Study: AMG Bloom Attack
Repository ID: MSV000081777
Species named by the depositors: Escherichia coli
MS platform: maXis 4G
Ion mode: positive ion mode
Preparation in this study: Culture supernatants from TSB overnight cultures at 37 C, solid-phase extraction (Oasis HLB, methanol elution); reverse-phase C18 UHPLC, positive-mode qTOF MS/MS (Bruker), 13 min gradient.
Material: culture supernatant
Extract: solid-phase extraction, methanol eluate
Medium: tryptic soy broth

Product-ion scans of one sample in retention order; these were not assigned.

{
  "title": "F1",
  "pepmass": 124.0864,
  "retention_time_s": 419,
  "peaks": [[79.0532, 0.01], [81.0355, 0.02], [82.0686, 0.03], [83.0577, 0.05], [84.0789, 0.01], [97.0736, 0.01], [124.0863, 1.00]]
}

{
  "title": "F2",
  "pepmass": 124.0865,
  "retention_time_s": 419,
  "peaks": [[83.0619, 0.06], [84.0545, 0.01], [106.0746, 0.04], [116.9732, 0.02], [124.0863, 1.00]]
}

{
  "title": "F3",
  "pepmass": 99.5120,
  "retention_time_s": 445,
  "peaks": [[78.9894, 0.07], [88.0060, 0.24], [97.0093, 1.00], [97.9886, 0.10]]
}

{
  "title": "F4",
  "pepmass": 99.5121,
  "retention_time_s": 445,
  "peaks": [[88.0017, 0.19], [97.0109, 1.00], [97.5094, 0.05], [98.0096, 0.22], [99.5103, 0.24]]
}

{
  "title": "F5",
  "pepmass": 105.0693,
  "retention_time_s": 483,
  "peaks": [[79.0550, 0.14], [95.0498, 0.05], [105.0695, 1.00]]
}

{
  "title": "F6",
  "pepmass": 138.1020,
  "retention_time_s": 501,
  "peaks": [[82.0580, 0.11], [96.0806, 0.10], [98.0713, 0.10], [109.0647, 0.10], [113.0460, 0.13], [116.9706, 0.18], [121.0380, 0.12], [138.1042, 1.00]]
}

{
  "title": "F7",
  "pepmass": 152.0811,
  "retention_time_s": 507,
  "peaks": [[94.0389, 0.37], [110.0982, 0.31], [124.0819, 0.18], [125.0709, 0.35], [134.0698, 0.31], [134.0963, 0.29], [135.0645, 0.32], [135.0833, 0.52], [136.0769, 0.26], [152.0826, 1.00]]
}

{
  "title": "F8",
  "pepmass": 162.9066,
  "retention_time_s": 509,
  "peaks": [[116.9502, 0.56], [121.0764, 0.34], [122.0464, 0.34], [122.0719, 0.68], [122.0978, 0.35], [133.9786, 1.00], [135.9389, 0.19], [147.0887, 0.60], [148.0906, 0.45], [156.9648, 0.42]]
}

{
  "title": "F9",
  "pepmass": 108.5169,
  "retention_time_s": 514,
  "peaks": [[99.5120, 1.00]]
}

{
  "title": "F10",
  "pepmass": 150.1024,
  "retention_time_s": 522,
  "peaks": [[109.0778, 0.23], [110.0577, 0.10], [123.0917, 0.11], [124.0503, 0.14], [124.0773, 0.11], [126.9697, 0.15], [128.9641, 0.13], [134.0766, 0.08], [135.1017, 0.12], [150.1043, 1.00]]
}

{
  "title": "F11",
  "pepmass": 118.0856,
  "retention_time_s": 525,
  "peaks": [[76.9311, 0.08], [85.0405, 0.11], [91.9614, 0.05], [93.9587, 0.09], [118.0862, 1.00]]
}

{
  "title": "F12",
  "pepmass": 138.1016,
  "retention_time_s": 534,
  "peaks": [[80.9469, 0.06], [84.0572, 0.12], [98.0860, 0.10], [109.0754, 0.07], [121.0618, 0.06], [122.0847, 0.09], [124.0807, 0.07], [138.1026, 1.00]]
}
